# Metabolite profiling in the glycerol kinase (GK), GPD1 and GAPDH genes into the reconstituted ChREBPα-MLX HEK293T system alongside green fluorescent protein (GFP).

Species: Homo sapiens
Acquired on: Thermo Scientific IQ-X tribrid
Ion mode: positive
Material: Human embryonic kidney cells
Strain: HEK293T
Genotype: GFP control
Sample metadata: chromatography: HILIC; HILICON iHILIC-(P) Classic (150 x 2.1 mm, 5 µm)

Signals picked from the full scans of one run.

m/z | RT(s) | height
358.031 | 632 | 5.5e4
228.110 | 634 | 7.9e4
285.198 | 635 | 9.2e4
287.994 | 635 | 6.1e4
424.103 | 637 | 5.2e5
162.113 | 637 | 2.1e5
234.077 | 637 | 5.8e4
250.082 | 639 | 4.7e4
353.004 | 640 | 6.4e4
164.128 | 640 | 5.0e4
387.261 | 640 | 4.8e4
482.138 | 642 | 1.2e5
154.990 | 642 | 5.9e4
113.964 | 642 | 3.6e4
350.229 | 643 | 3.5e4
422.037 | 645 | 8.7e4
405.010 | 646 | 5.7e5
598.069 | 646 | 3.0e5
364.204 | 646 | 2.2e5
618.998 | 646 | 8.4e4
581.043 | 646 | 6.3e4
603.024 | 646 | 5.4e4
192.123 | 650 | 6.7e4
309.166 | 650 | 6.5e4
607.221 | 651 | 4.0e4
406.146 | 653 | 5.2e4
392.131 | 654 | 4.3e4
563.979 | 656 | 5.3e5
545.968 | 656 | 5.2e5
561.953 | 656 | 8.7e4
562.995 | 656 | 5.5e4
390.960 | 656 | 5.2e4
100.024 | 656 | 3.7e4
141.051 | 658 | 4.3e4
152.057 | 658 | 4.1e4
162.113 | 661 | 2.3e5
146.118 | 661 | 4.8e4
109.076 | 661 | 4.4e4
204.148 | 664 | 2.5e5
158.129 | 664 | 7.9e4
203.159 | 665 | 7.5e4
203.165 | 665 | 6.1e4
399.901 | 665 | 4.7e4
147.113 | 667 | 1.2e5
129.102 | 667 | 4.1e4
205.155 | 669 | 3.7e5
188.176 | 669 | 1.8e5
371.266 | 670 | 1.2e5
186.137 | 670 | 6.4e4
156.077 | 672 | 1.5e5
177.102 | 672 | 7.1e4
160.076 | 673 | 1.6e5
238.636 | 673 | 1.1e5
421.174 | 673 | 4.7e4
248.143 | 675 | 2.1e5
418.908 | 675 | 5.3e4
338.526 | 677 | 9.1e4
345.250 | 677 | 5.5e4
162.113 | 678 | 1.4e5
137.071 | 678 | 8.1e4
146.165 | 680 | 6.2e4
160.902 | 680 | 5.3e4
94.930 | 681 | 4.6e4
176.876 | 681 | 3.7e4
818.948 | 683 | 5.1e4
437.915 | 683 | 3.5e4
239.114 | 683 | 3.4e4
233.655 | 685 | 3.5e5
130.086 | 685 | 2.5e5
819.249 | 685 | 5.3e4
144.139 | 685 | 4.3e4
744.681 | 686 | 7.3e4
190.158 | 686 | 6.4e4
189.170 | 686 | 6.1e4
819.149 | 686 | 6.0e4
819.048 | 686 | 5.6e4
744.590 | 686 | 4.8e4
745.046 | 686 | 4.2e4
744.499 | 686 | 4.1e4
744.864 | 688 | 9.0e4
744.773 | 688 | 6.7e4
818.849 | 688 | 4.4e4
991.313 | 688 | 3.7e4
991.250 | 688 | 3.7e4
220.647 | 689 | 1.7e5
744.955 | 689 | 4.6e4
475.054 | 691 | 9.2e4
244.166 | 691 | 5.9e4
70.065 | 693 | 2.2e5
174.124 | 693 | 4.5e4
214.647 | 694 | 2.4e5
221.149 | 694 | 6.3e4
190.108 | 696 | 1.6e5
191.139 | 696 | 1.5e5
228.089 | 696 | 7.3e4
116.076 | 696 | 3.5e4
97.076 | 696 | 3.5e4
286.056 | 697 | 4.5e5
665.129 | 697 | 4.2e5
276.072 | 697 | 3.5e5
194.085 | 697 | 2.7e5
130.050 | 697 | 2.0e5
162.113 | 697 | 1.4e5
425.141 | 697 | 1.0e5
148.061 | 697 | 9.6e4
80.519 | 697 | 7.1e4
719.059 | 697 | 6.9e4
80.520 | 697 | 6.6e4
85.076 | 697 | 6.6e4
240.051 | 697 | 5.9e4
258.110 | 697 | 5.6e4
228.110 | 697 | 5.6e4
194.045 | 697 | 4.6e4
360.060 | 697 | 4.3e4
681.103 | 699 | 2.9e5
367.135 | 699 | 2.3e5
258.061 | 699 | 2.0e5
194.118 | 699 | 1.4e5
540.144 | 699 | 1.3e5
322.055 | 699 | 1.2e5
260.186 | 699 | 1.0e5
779.338 | 699 | 9.9e4
779.794 | 699 | 9.3e4
228.086 | 699 | 6.8e4
660.174 | 699 | 5.4e4
857.572 | 699 | 5.0e4
212.056 | 699 | 4.9e4
779.885 | 699 | 4.7e4
116.074 | 699 | 4.6e4
376.540 | 699 | 3.9e4
322.106 | 699 | 3.9e4
780.067 | 699 | 3.8e4
349.118 | 699 | 3.7e4
104.107 | 700 | 2.4e5
714.644 | 700 | 1.7e5
571.152 | 700 | 1.1e5
779.612 | 700 | 9.5e4
587.126 | 700 | 8.7e4
714.478 | 700 | 8.3e4
555.148 | 700 | 8.1e4
571.122 | 700 | 8.0e4
703.085 | 700 | 7.1e4
857.370 | 700 | 5.7e4
714.394 | 700 | 5.4e4
857.270 | 700 | 4.5e4
250.051 | 702 | 6.4e5
266.056 | 702 | 2.5e5
343.235 | 702 | 2.4e5
250.082 | 702 | 1.1e5
714.979 | 702 | 9.9e4
234.077 | 702 | 9.4e4
779.520 | 702 | 8.8e4
172.121 | 702 | 6.6e4
382.016 | 702 | 5.8e4
857.171 | 702 | 5.5e4
397.989 | 702 | 5.4e4
241.155 | 702 | 5.1e4
715.062 | 702 | 5.0e4
122.081 | 702 | 4.4e4
232.041 | 702 | 4.4e4
277.095 | 702 | 4.2e4
952.523 | 702 | 3.9e4
714.728 | 703 | 1.5e5
714.561 | 703 | 1.2e5
779.702 | 703 | 1.1e5
779.429 | 703 | 9.3e4
779.976 | 703 | 3.6e4
373.245 | 706 | 1.4e5
857.471 | 706 | 5.8e4
187.127 | 708 | 1.0e5
213.640 | 714 | 4.3e5
842.594 | 714 | 3.9e4
72.081 | 716 | 1.6e5
199.085 | 716 | 4.5e4
144.102 | 718 | 4.7e5
485.309 | 718 | 7.1e4
428.038 | 719 | 6.1e4
98.097 | 719 | 5.0e4
188.140 | 721 | 3.2e5
199.132 | 722 | 1.6e5
208.635 | 726 | 3.5e4
146.165 | 729 | 7.7e4
255.098 | 730 | 3.6e5
186.124 | 730 | 1.5e5
176.876 | 732 | 5.0e4
160.902 | 734 | 6.7e4
162.113 | 737 | 1.0e5
487.214 | 740 | 4.0e4
262.889 | 742 | 6.4e4
300.845 | 742 | 5.0e4
316.819 | 742 | 4.6e4
278.863 | 743 | 1.3e5
274.960 | 743 | 7.4e4
306.077 | 743 | 5.1e4
123.594 | 745 | 5.5e4
246.196 | 745 | 3.8e4
247.179 | 747 | 3.8e4
99.092 | 750 | 2.6e5
216.632 | 753 | 6.2e5
432.257 | 753 | 5.6e4
147.102 | 753 | 4.5e4
99.092 | 756 | 5.6e5
104.107 | 756 | 2.3e5
100.076 | 756 | 1.8e5
85.065 | 756 | 1.3e5
117.102 | 756 | 1.0e5
169.095 | 756 | 8.2e4
223.025 | 756 | 8.2e4
101.107 | 756 | 7.7e4
228.113 | 756 | 6.4e4
228.110 | 756 | 5.1e4
315.188 | 756 | 4.2e4
112.076 | 756 | 4.1e4
212.107 | 756 | 3.5e4
207.092 | 756 | 3.5e4
185.069 | 758 | 4.1e5
194.085 | 758 | 3.8e5
148.110 | 758 | 1.9e5
130.089 | 758 | 1.8e5
207.051 | 758 | 1.0e5
234.077 | 758 | 6.9e4
147.122 | 758 | 6.8e4
82.065 | 758 | 6.1e4
258.110 | 758 | 5.8e4
191.077 | 758 | 5.3e4
130.082 | 758 | 4.6e4
147.107 | 759 | 1.5e5
162.113 | 759 | 1.2e5
228.089 | 759 | 6.7e4
546.300 | 759 | 6.6e4
228.087 | 759 | 6.5e4
340.191 | 759 | 5.4e4
245.143 | 759 | 4.5e4
174.124 | 761 | 7.1e4
200.637 | 761 | 4.2e4
250.051 | 762 | 3.8e5
188.140 | 762 | 2.2e5
266.056 | 762 | 2.2e5
250.082 | 762 | 7.5e4
252.049 | 762 | 3.9e4
232.041 | 762 | 3.5e4
366.194 | 764 | 1.1e5
330.675 | 765 | 8.0e4
162.113 | 767 | 7.7e4
302.165 | 767 | 5.6e4
337.900 | 770 | 1.7e5
120.102 | 772 | 5.1e4
157.170 | 773 | 9.7e4
175.110 | 776 | 1.2e5
175.107 | 776 | 6.3e4
70.065 | 778 | 1.6e5
175.112 | 778 | 1.4e5
175.128 | 778 | 1.3e5
129.114 | 778 | 8.4e4
197.101 | 778 | 6.2e4
146.093 | 778 | 4.4e4
368.197 | 778 | 4.1e4
173.104 | 778 | 3.9e4
175.105 | 778 | 3.6e4
128.082 | 778 | 3.6e4
112.087 | 780 | 3.8e5
176.116 | 780 | 2.2e5
386.208 | 780 | 2.0e5
145.109 | 780 | 1.5e5
213.075 | 780 | 1.3e5
158.093 | 780 | 9.2e4
402.212 | 780 | 8.8e4
174.088 | 780 | 6.6e4
349.231 | 780 | 5.3e4
157.109 | 780 | 4.3e4
175.126 | 781 | 1.1e5
175.112 | 783 | 9.1e4
230.635 | 783 | 4.0e4
144.113 | 797 | 7.1e4
162.113 | 797 | 5.8e4
252.163 | 800 | 3.9e5
417.866 | 808 | 3.7e4
421.174 | 813 | 3.5e4
114.069 | 813 | 3.4e4
162.113 | 818 | 4.4e4
74.097 | 830 | 6.0e5
104.082 | 839 | 6.4e4
162.113 | 841 | 5.3e4
188.176 | 847 | 2.0e5
144.102 | 847 | 4.1e4
146.165 | 851 | 9.2e4
162.113 | 852 | 6.6e4
149.024 | 863 | 5.1e4
355.155 | 865 | 3.6e4
176.876 | 872 | 7.5e4
94.930 | 875 | 6.8e4
160.902 | 878 | 1.4e5
200.894 | 880 | 4.0e4
266.866 | 880 | 3.9e4
306.859 | 881 | 3.4e4
140.972 | 886 | 6.6e4
234.077 | 889 | 1.3e5
250.082 | 889 | 8.5e4
212.033 | 891 | 4.8e4
292.877 | 892 | 6.8e4
226.905 | 892 | 5.9e4
332.870 | 892 | 4.9e4
605.795 | 892 | 4.0e4
541.821 | 892 | 3.9e4
615.816 | 892 | 3.9e4
678.783 | 892 | 3.6e4
129.957 | 894 | 3.5e5
168.938 | 894 | 1.1e5
895.786 | 894 | 7.1e4
311.220 | 894 | 6.5e4
864.785 | 894 | 6.1e4
168.957 | 894 | 5.0e4
156.985 | 894 | 4.7e4
981.741 | 894 | 3.7e4
656.803 | 894 | 3.6e4
804.759 | 895 | 3.3e5
720.776 | 895 | 3.3e5
906.777 | 895 | 2.2e5
128.948 | 895 | 2.1e5
954.686 | 895 | 1.8e5
822.795 | 895 | 1.6e5
928.759 | 895 | 1.6e5
250.949 | 895 | 1.5e5
990.759 | 895 | 1.3e5
738.813 | 895 | 1.2e5
84.911 | 895 | 1.2e5
968.777 | 895 | 1.2e5
950.741 | 895 | 1.0e5
844.776 | 895 | 9.5e4
102.974 | 895 | 8.9e4
848.723 | 895 | 8.0e4
866.732 | 895 | 7.0e4
853.795 | 895 | 6.7e4
917.768 | 895 | 6.4e4
870.705 | 895 | 6.3e4
422.886 | 895 | 6.2e4
959.759 | 895 | 5.6e4
811.804 | 895 | 5.3e4
979.768 | 895 | 5.0e4
718.804 | 895 | 5.0e4
926.786 | 895 | 5.0e4
813.777 | 895 | 4.6e4
886.768 | 895 | 4.4e4
802.785 | 895 | 4.1e4
970.750 | 895 | 4.1e4
86.909 | 895 | 4.1e4
866.763 | 895 | 4.0e4
667.795 | 895 | 4.0e4
908.750 | 895 | 3.9e4
855.768 | 895 | 3.8e4
835.760 | 895 | 3.5e4
815.750 | 895 | 3.5e4
751.777 | 895 | 3.4e4
486.865 | 897 | 4.9e5
592.830 | 897 | 3.8e5
354.896 | 897 | 3.8e5
698.795 | 897 | 3.6e5
676.812 | 897 | 3.3e5
764.740 | 897 | 3.2e5
782.776 | 897 | 3.0e5
826.741 | 897 | 2.4e5
742.758 | 897 | 2.3e5
420.868 | 897 | 2.3e5
130.958 | 897 | 2.1e5
632.849 | 897 | 2.0e5
698.768 | 897 | 1.9e5
884.795 | 897 | 1.3e5
932.705 | 897 | 1.3e5
800.813 | 897 | 1.2e5
910.723 | 897 | 9.7e4
358.893 | 897 | 9.1e4
833.786 | 897 | 6.8e4
948.768 | 897 | 6.7e4
976.668 | 897 | 6.6e4
769.813 | 897 | 5.8e4
875.777 | 897 | 5.6e4
937.777 | 897 | 5.4e4
780.804 | 897 | 5.3e4
128.945 | 897 | 5.2e4
694.849 | 897 | 5.1e4
707.813 | 897 | 4.9e4
687.804 | 897 | 4.8e4
696.821 | 897 | 4.4e4
939.751 | 897 | 4.3e4
791.795 | 897 | 4.3e4
727.822 | 897 | 4.2e4
142.967 | 897 | 4.1e4
994.705 | 897 | 4.1e4
888.742 | 897 | 4.1e4
128.966 | 897 | 4.0e4
897.758 | 897 | 4.0e4
685.831 | 897 | 4.0e4
634.819 | 897 | 3.9e4
771.786 | 897 | 3.6e4
530.830 | 898 | 5.9e5
252.929 | 898 | 5.1e5
614.812 | 898 | 4.4e5
508.848 | 898 | 4.3e5
570.848 | 898 | 4.0e5
464.884 | 898 | 3.1e5
